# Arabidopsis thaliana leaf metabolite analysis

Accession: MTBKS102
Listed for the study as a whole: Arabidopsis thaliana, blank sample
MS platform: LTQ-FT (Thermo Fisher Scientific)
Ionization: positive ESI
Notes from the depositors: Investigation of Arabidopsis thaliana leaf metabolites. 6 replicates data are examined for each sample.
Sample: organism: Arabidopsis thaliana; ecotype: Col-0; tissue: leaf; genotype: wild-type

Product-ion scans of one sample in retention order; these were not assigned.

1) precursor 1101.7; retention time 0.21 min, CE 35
1084.7=8
1083.5=26
1073.5=2
1044.5=3
1043.4=38
988.5=2
971.5=1
970.4=3
892.4=12
891.7=5
890.9=1
875.4=2
874.4=2
859.4=3
834.3=5
833.4=2
778.3=1
745.3=4
666.3=8
665.3=100
648.3=3
647.3=22
637.4=1
632.3=4
607.3=8
598.4=3
536.3=4
514.3=3
504.2=4
486.3=10
485.3=13
456.2=1
391.4=2
372.2=1
357.3=2
339.2=5

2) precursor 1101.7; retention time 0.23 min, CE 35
1084.7=10
1083.5=26
1073.5=2
1044.5=4
1043.4=39
988.5=2
971.5=2
970.5=3
893.4=1
892.4=14
891.4=5
875.4=2
874.4=1
873.5=1
859.3=4
834.4=4
833.6=2
745.3=3
666.3=17
665.3=100
648.4=5
647.2=22
637.4=2
632.2=5
608.3=2
607.3=10
598.4=2
536.2=3
514.2=2
504.2=4
486.2=10
485.3=13
391.3=3
372.3=2
357.3=1
339.2=5

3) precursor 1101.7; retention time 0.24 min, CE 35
1084.7=4
1083.6=26
1073.5=1
1043.4=38
988.5=3
971.5=1
970.5=2
892.4=13
891.4=4
875.3=1
874.5=1
873.5=1
859.4=4
834.4=4
833.6=2
745.3=3
666.3=3
665.3=100
648.3=2
647.3=20
637.4=1
632.3=4
607.3=10
598.4=3
536.3=3
514.3=2
504.3=4
486.3=8
485.3=13
391.3=2
372.2=1
357.3=1
339.2=5

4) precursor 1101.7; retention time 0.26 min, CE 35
1084.6=4
1083.6=24
1073.5=2
1044.5=1
1043.4=40
988.4=2
970.5=2
892.4=14
891.4=4
875.3=1
874.3=1
859.3=4
834.4=4
833.6=2
746.3=1
745.3=3
666.3=3
665.3=100
648.4=1
647.3=19
637.5=1
632.3=5
619.5=1
607.3=9
598.3=2
536.3=3
514.3=3
504.3=4
486.3=7
485.3=13
391.3=2
372.3=1
357.2=2
339.2=4

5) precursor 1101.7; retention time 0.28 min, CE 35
1084.7=10
1083.5=25
1073.6=2
1044.4=6
1043.4=36
988.4=3
971.4=3
970.5=2
893.4=2
892.4=13
891.7=6
873.5=1
859.4=5
834.3=5
746.3=1
745.3=4
666.3=23
665.3=100
648.3=6
647.3=22
637.4=2
632.4=3
608.3=2
607.2=9
598.5=2
536.1=4
514.2=3
504.2=4
486.3=10
485.3=12
456.1=1
422.3=1
391.4=3
372.3=2
357.3=1
339.3=6

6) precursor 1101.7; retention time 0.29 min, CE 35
1084.7=6
1083.6=27
1073.6=1
1044.5=1
1043.4=42
988.5=3
971.5=1
970.5=3
892.4=13
891.7=7
875.3=1
874.4=1
873.5=1
859.4=4
834.3=5
746.3=1
745.4=4
712.4=1
666.3=5
665.2=100
648.4=3
647.3=23
637.3=2
632.4=5
619.5=1
607.3=11
598.4=3
536.3=3
514.3=3
504.2=4
486.2=9
485.3=12
391.4=3
372.2=2
357.2=2
339.2=5

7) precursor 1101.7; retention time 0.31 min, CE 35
1084.7=4
1083.6=27
1073.4=1
1044.5=1
1043.4=37
988.5=3
970.4=2
892.4=12
891.7=6
875.3=1
874.4=2
859.4=4
834.3=5
833.2=1
778.4=1
745.3=4
666.3=4
665.3=100
648.3=2
647.3=20
637.4=1
632.4=4
619.4=1
607.3=9
598.3=2
536.3=3
514.3=3
504.2=4
486.3=7
485.3=12
391.2=2
372.3=2
357.3=1
339.3=5

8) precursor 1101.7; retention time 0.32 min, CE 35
1084.7=46
1083.8=6
1044.5=22
1043.3=13
989.4=13
970.1=4
873.9=15
834.2=16
727.4=9
712.5=6
666.2=42
665.3=100
648.5=18
647.4=42
632.5=16
608.4=9
607.4=27
486.3=8
485.3=32

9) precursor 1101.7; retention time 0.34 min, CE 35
1084.6=5
1083.6=27
1073.5=1
1044.5=1
1043.4=39
988.4=3
970.4=2
892.3=15
891.3=5
875.4=1
874.5=2
859.4=4
834.5=6
745.4=4
666.3=5
665.3=100
648.3=2
647.3=20
637.3=2
632.4=5
619.5=1
607.4=10
598.3=3
536.3=3
535.5=1
514.3=3
504.3=3
486.3=8
485.3=12
391.4=2
372.3=1
357.2=1
339.3=5

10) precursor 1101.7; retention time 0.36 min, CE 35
1084.6=10
1083.6=26
1074.6=1
1073.6=1
1044.5=7
1043.5=37
989.5=1
988.5=2
970.6=2
893.5=4
892.3=18
891.4=5
874.4=2
859.4=4
834.4=5
745.4=5
730.4=2
666.2=29
665.3=100
648.2=5
647.3=22
637.4=1
632.3=4
619.5=1
608.4=3
607.4=8
598.2=2
536.3=2
535.7=1
514.3=3
504.2=4
486.3=11
485.3=14
391.4=2
357.1=2
339.2=4

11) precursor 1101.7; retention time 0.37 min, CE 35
1084.6=5
1083.6=27
1073.6=1
1044.4=1
1043.4=39
988.5=3
970.5=2
892.4=13
891.6=6
875.3=1
874.4=1
859.4=5
834.5=5
833.3=1
746.4=1
745.4=4
666.3=4
665.3=100
648.4=2
647.3=22
637.3=2
632.4=4
619.4=1
607.3=10
598.3=2
536.3=3
514.3=2
504.3=4
486.3=8
485.3=13
391.2=2
372.3=1
357.3=2
339.2=5

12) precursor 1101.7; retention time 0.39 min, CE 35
1084.4=11
1083.5=19
1044.4=10
1043.4=36
988.4=2
971.5=2
893.2=1
892.3=16
891.3=5
875.4=3
874.4=1
859.3=5
834.3=4
746.4=3
745.3=4
712.4=1
666.3=26
665.2=100
648.4=7
647.3=18
637.2=2
632.2=3
608.6=2
607.4=11
536.1=3
514.2=1
505.2=1
504.2=5
487.2=3
486.2=10
485.2=11
456.1=1
391.3=3
372.2=2
357.1=1
339.3=9

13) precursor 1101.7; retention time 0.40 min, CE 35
1084.6=13
1083.5=24
1073.5=2
1044.6=11
1043.4=29
988.5=3
970.4=2
893.4=6
892.3=14
891.6=6
874.8=2
874.1=2
860.0=4
859.2=5
834.4=7
746.3=3
666.3=28
665.3=100
648.4=9
647.2=24
637.3=2
632.3=6
608.4=2
607.4=10
598.3=2
536.4=3
535.7=3
504.2=3
487.1=3
486.2=12
485.2=17
459.0=2
392.5=2
391.2=4
372.1=3
339.2=4

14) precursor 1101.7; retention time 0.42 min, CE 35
1084.7=10
1083.6=28
1073.4=2
1044.5=4
1043.4=42
988.5=4
971.5=2
970.4=2
892.4=11
891.6=9
874.3=2
873.6=1
859.5=4
834.5=4
833.6=2
746.2=1
745.4=3
666.3=12
665.3=100
648.4=5
647.3=21
637.4=2
632.4=4
608.4=1
607.3=9
598.3=2
536.3=3
514.3=3
504.2=5
487.3=1
486.2=9
485.2=13
391.2=3
372.2=1
357.3=1
339.2=5

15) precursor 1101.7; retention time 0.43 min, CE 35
1083.6=8
1044.4=30
1043.8=48
958.1=54
916.6=8
893.6=31
891.3=21
875.3=27
859.5=14
834.3=8
745.4=27
684.3=12
666.3=27
665.1=100
648.2=37
647.1=7
607.3=14
486.2=17
485.5=11
455.8=17
339.0=43

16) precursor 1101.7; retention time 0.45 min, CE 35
1084.6=9
1083.6=25
1073.4=2
1044.5=6
1043.4=35
988.5=3
970.4=2
892.3=15
891.5=5
875.4=2
874.4=2
859.4=3
834.4=5
833.4=2
778.1=1
746.4=1
745.3=4
666.4=17
665.3=100
648.3=6
647.2=22
637.4=2
632.3=5
619.4=1
608.3=2
607.3=9
598.3=3
536.3=2
514.4=3
504.2=4
486.3=10
485.3=11
391.3=2
372.3=2
357.2=2
339.3=6

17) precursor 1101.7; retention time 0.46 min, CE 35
1084.6=5
1083.5=26
1044.5=1
1043.5=39
988.5=3
970.5=2
892.4=12
891.6=7
875.4=2
874.3=2
859.4=4
834.4=4
833.6=2
778.4=1
745.3=4
666.3=5
665.3=100
648.4=2
647.4=22
637.4=2
632.4=5
619.4=1
607.3=9
598.4=2
536.2=3
514.3=3
504.2=4
486.3=9
485.3=12
391.4=3
372.3=1
357.3=1
339.2=4

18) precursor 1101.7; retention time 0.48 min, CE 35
1084.7=5
1083.6=23
1083.0=2
1073.5=1
1044.4=1
1043.4=39
988.4=3
970.5=3
892.5=12
891.6=6
875.3=1
874.4=2
859.3=5
834.4=4
833.5=2
746.4=1
745.3=4
666.2=5
665.3=100
648.3=3
647.3=18
637.3=2
632.3=4
619.4=1
607.3=9
598.4=2
536.4=3
535.6=1
514.4=3
504.3=3
486.2=7
485.3=13
391.3=2
372.3=2
357.4=1
339.3=5

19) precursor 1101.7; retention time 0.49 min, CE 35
1084.6=4
1083.5=25
1044.6=1
1043.4=39
988.5=3
970.5=3
892.4=12
891.6=5
875.4=1
874.4=2
859.4=4
834.3=5
833.4=2
778.4=1
746.2=1
745.3=3
666.3=4
665.3=100
648.3=2
647.3=20
637.4=1
632.3=4
619.3=1
607.3=9
598.4=3
536.3=3
514.4=3
504.3=4
486.3=8
485.3=12
391.4=2
372.3=2
357.2=1
339.3=4

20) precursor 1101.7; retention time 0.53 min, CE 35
1084.6=8
1083.6=26
1073.5=1
1044.6=4
1043.4=40
988.6=3
971.5=2
970.5=3
893.4=1
892.4=14
891.6=6
875.3=2
874.4=2
859.5=4
834.3=4
745.3=3
712.4=2
666.3=12
665.3=100
648.4=4
647.3=20
637.3=2
632.3=3
608.3=2
607.3=10
598.3=2
536.2=3
514.3=3
504.2=4
486.2=8
485.3=15
456.1=1
391.4=2
372.3=1
357.2=2
339.2=5

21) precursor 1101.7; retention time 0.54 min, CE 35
1084.7=5
1083.6=27
1073.5=1
1044.5=1
1043.4=38
988.5=3
970.4=2
892.4=12
891.6=6
875.4=1
874.4=1
859.3=4
834.4=4
833.6=1
746.3=1
745.3=4
666.4=3
665.3=100
648.3=2
647.3=20
637.4=1
632.3=5
619.5=1
607.3=9
598.4=2
536.4=3
514.3=3
504.3=4
486.3=7
485.4=11
391.4=3
372.3=1
357.4=2
339.2=5

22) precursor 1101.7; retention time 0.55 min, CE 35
1052.5=49
1044.8=9
1043.6=67
893.3=35
666.2=34
665.1=50
647.4=100
401.2=11

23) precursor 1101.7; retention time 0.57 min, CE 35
1084.6=5
1083.6=26
1073.4=1
1044.5=1
1043.4=40
988.5=3
970.4=2
892.3=14
891.3=5
875.4=1
874.4=2
873.5=1
859.3=5
834.4=5
833.4=1
746.3=1
745.3=4
666.2=4
665.3=100
648.2=2
647.3=21
637.4=2
632.4=4
619.3=1
607.3=9
598.3=2
536.2=2
514.3=2
504.3=4
486.3=7
485.3=13
391.4=3
372.2=1
357.3=1
339.3=5

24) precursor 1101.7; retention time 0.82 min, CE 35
1084.6=10
1083.6=25
1044.6=4
1043.5=38
989.5=2
988.4=3
971.6=3
970.4=2
893.5=1
892.5=12
891.7=7
875.3=1
859.3=5
834.4=4
746.4=2
745.4=5
666.4=23
665.3=100
648.2=6
647.3=22
637.4=2
632.3=5
619.4=2
608.4=2
607.3=10
598.3=2
536.3=3
535.6=2
514.2=3
508.3=1
504.4=2
486.3=10
485.3=12
391.2=3
372.3=1
339.2=4

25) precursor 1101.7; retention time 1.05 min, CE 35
1084.6=27
1083.5=23
1054.2=3
1044.4=21
1043.4=24
988.3=3
893.2=4
892.3=21
891.2=3
890.0=1
860.6=1
859.3=8
833.1=1
778.4=4
745.3=5
712.4=1
666.3=27
665.2=100
648.3=4
647.4=18
633.0=3
632.2=5
608.3=3
607.3=9
606.5=1
602.7=2
599.6=3
598.4=5
536.4=3
519.0=3
514.2=2
504.3=2
485.3=11
422.2=3
391.4=3
357.2=1

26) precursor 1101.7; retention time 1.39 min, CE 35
1084.6=7
1083.6=24
1073.6=1
1044.5=2
1043.4=36
988.4=3
971.5=2
970.5=2
892.4=14
891.4=5
875.4=1
874.6=2
859.3=5
834.3=4
833.6=2
745.4=3
712.4=1
666.4=8
665.3=100
648.4=3
647.3=22
637.4=1
632.3=5
619.3=1
607.3=10
598.4=2
536.3=3
514.3=2
504.2=4
486.3=8
485.3=11
391.2=3
372.3=1
357.4=1
339.2=5

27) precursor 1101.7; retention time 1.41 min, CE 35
1084.6=4
1083.6=25
1073.4=2
1044.5=2
1043.4=37
988.5=2
971.5=1
970.4=2
892.4=12
891.5=6
875.4=1
874.4=1
859.4=3
834.4=4
833.6=2
778.3=1
745.3=4
666.3=7
665.2=100
648.3=2
647.3=20
637.5=1
632.3=4
619.4=1
607.3=9
598.3=2
536.3=3
514.4=2
504.3=4
486.3=8
485.3=12
391.3=2
372.4=1
357.3=2
339.2=5

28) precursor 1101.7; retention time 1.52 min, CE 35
1084.6=12
1083.5=22
1074.5=1
1073.5=2
1044.4=7
1043.4=33
988.6=3
971.5=2
970.5=2
893.3=3
892.3=13
891.4=4
875.3=2
859.5=1
834.3=5
746.2=2
745.4=5
666.3=28
665.3=100
648.3=6
647.2=21
637.4=2
632.3=4
619.5=1
608.4=2
607.4=8
598.3=3
536.1=4
514.4=3
504.3=4
487.2=2
486.3=9
485.2=14
391.3=3
357.2=1
339.2=5

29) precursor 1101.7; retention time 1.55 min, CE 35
1084.5=9
1083.5=24
1073.5=1
1044.4=4
1043.4=38
988.5=3
971.5=2
970.5=2
893.4=2
892.4=12
891.6=7
875.5=1
874.4=2
859.4=4
834.2=4
833.3=1
745.3=4
666.2=16
665.2=100
648.4=5
647.3=22
637.3=1
632.2=4
619.3=2
608.2=1
607.3=9
598.4=2
536.2=4
514.3=3
504.3=4
486.2=9
485.3=14
391.1=2
372.3=1
357.2=1
339.2=4

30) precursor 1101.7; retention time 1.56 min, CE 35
1084.6=3
1083.6=25
1073.5=1
1044.5=1
1043.4=38
988.5=3
970.5=2
892.4=11
891.6=7
875.4=1
874.4=2
873.7=1
859.5=5
834.4=4
833.5=2
746.3=1
745.3=4
666.4=4
665.3=100
648.3=2
647.3=19
637.4=1
632.4=4
619.4=1
607.3=10
598.4=2
536.3=2
514.3=2
504.3=4
486.3=8
485.3=13
391.4=2
372.3=1
357.4=1
339.2=5

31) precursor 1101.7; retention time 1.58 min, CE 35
1084.6=10
1083.6=25
1073.5=2
1044.5=9
1043.4=32
989.5=1
971.3=2
970.5=3
893.3=2
892.3=14
891.4=5
874.6=1
860.4=2
859.4=4
834.3=3
816.5=1
746.4=1
745.3=5
712.4=1
666.3=24
665.3=100
648.4=5
647.3=20
632.3=4
608.4=2
607.3=11
598.3=2
536.2=3
514.3=3
504.3=5
486.4=9
485.2=11
391.4=2
372.2=3
357.2=2
339.2=5

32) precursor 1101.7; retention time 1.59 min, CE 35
1084.7=9
1083.5=24
1044.5=3
1043.4=40
988.5=3
970.5=2
893.3=1
892.4=15
891.6=6
875.4=1
874.4=2
859.4=5
834.4=4
833.4=2
746.3=1
745.3=4
666.2=11
665.3=100
648.3=5
647.3=21
637.4=1
632.3=4
619.2=1
608.4=1
607.3=8
598.3=3
536.1=3
514.4=3
504.2=4
486.2=10
485.3=13
456.2=1
391.3=2
372.3=2
357.3=1
339.2=5

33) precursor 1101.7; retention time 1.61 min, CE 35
1084.7=10
1083.6=16
1073.5=2
1044.5=9
1043.4=34
988.4=1
971.5=2
970.4=3
893.5=3
892.4=14
891.4=4
876.3=2
875.5=2
859.4=4
834.3=6
833.4=2
745.6=2
744.9=2
666.4=28
665.3=100
648.4=5
647.2=22
632.3=4
608.4=2
607.3=11
598.4=3
536.3=3
535.6=1
514.2=2
504.1=4
486.2=9
485.3=11
392.3=2
391.3=2
357.3=2
339.2=4

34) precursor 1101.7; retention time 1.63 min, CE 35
1084.6=4
1083.5=24
1073.4=1
1044.5=1
1043.4=37
988.5=2
970.4=2
892.4=13
891.4=5
875.4=1
874.4=2
873.6=1
859.5=3
834.4=5
833.4=1
745.4=3
666.4=5
665.3=100
648.4=2
647.4=20
637.4=2
632.4=5
619.3=1
607.4=9
598.4=3
536.3=3
514.4=3
504.3=4
486.3=8
485.3=11
391.3=2
372.3=1
357.3=1
339.3=5

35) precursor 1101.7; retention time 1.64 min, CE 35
1084.6=10
1083.6=23
1073.5=2
1044.5=6
1043.4=32
988.5=2
971.6=1
970.6=3
893.5=1
892.4=12
891.8=7
874.3=3
859.2=5
834.4=7
745.3=3
666.4=21
665.3=100
648.3=8
647.3=20
632.4=4
619.3=2
608.3=2
607.2=10
598.3=2
536.3=3
535.5=1
514.3=2
505.3=1
504.3=4
487.2=1
486.3=10
485.4=13
391.4=3
372.2=2
357.2=2
339.1=4

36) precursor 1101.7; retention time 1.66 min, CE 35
1084.8=8
1083.7=26
1044.5=6
1043.4=25
1042.8=4
989.7=4
988.7=2
971.3=3
970.5=3
893.2=5
892.3=14
891.1=5
835.3=2
834.4=5
833.4=3
746.1=4
745.4=4
666.3=26
665.3=100
648.3=10
647.3=19
632.4=4
619.5=2
608.3=3
607.4=12
598.5=3
536.4=2
518.2=2
514.3=2
508.6=2
504.5=3
486.4=10
485.4=13
391.2=4
339.2=6
311.3=3

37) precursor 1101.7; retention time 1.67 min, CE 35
1084.6=12
1083.5=24
1073.4=1
1044.4=6
1043.4=37
988.6=2
971.4=2
970.4=3
893.3=2
892.4=15
891.4=7
874.5=2
859.3=5
834.3=5
746.2=1
745.2=3
666.3=19
665.3=100
648.3=6
647.3=23
637.3=2
632.2=4
619.3=2
608.2=1
607.3=10
598.3=2
536.3=2
514.3=4
504.2=4
487.3=2
486.2=10
485.3=13
391.1=2
372.3=1
357.3=2
339.3=5

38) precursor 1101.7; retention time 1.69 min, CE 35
1084.6=16
1083.4=20
1044.4=8
1043.4=36
1016.4=1
988.5=7
970.6=4
893.5=3
892.3=13
890.8=3
859.6=1
835.4=2
834.2=9
745.1=4
713.3=1
666.3=38
665.3=100
648.3=8
647.3=27
633.1=1
632.3=3
619.3=1
607.4=9
599.2=2
598.5=3
536.5=2
514.2=2
508.6=2
504.3=3
487.2=2
486.2=11
485.2=12
391.2=3
372.2=2
357.3=2
339.2=6

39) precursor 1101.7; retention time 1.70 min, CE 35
1084.7=4
1083.6=26
1073.5=1
1044.4=1
1043.4=37
988.4=3
970.5=2
892.5=12
891.7=7
875.3=1
874.3=1
859.4=4
834.3=4
833.4=2
745.3=4
730.3=1
666.3=5
665.3=100
648.4=3
647.3=20
637.5=2
632.3=5
619.4=1
607.3=10
598.3=2
536.3=3
514.4=3
504.3=4
486.4=8
485.3=12
391.3=2
372.2=2
357.3=2
339.3=4

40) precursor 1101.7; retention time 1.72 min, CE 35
1084.6=14
1083.6=26
1044.5=11
1043.4=34
989.6=2
988.7=2
971.3=2
970.4=2
893.3=2
892.3=16
891.3=4
876.3=2
874.2=1
859.3=5
834.4=6
746.4=2
745.3=1
712.3=2
666.3=29
665.3=100
648.3=9
647.3=26
633.3=2
632.3=5
608.5=1
607.2=6
598.3=3
566.3=1
536.4=4
535.1=1
514.4=3
504.3=1
486.2=10
485.3=14
391.1=2
339.0=4
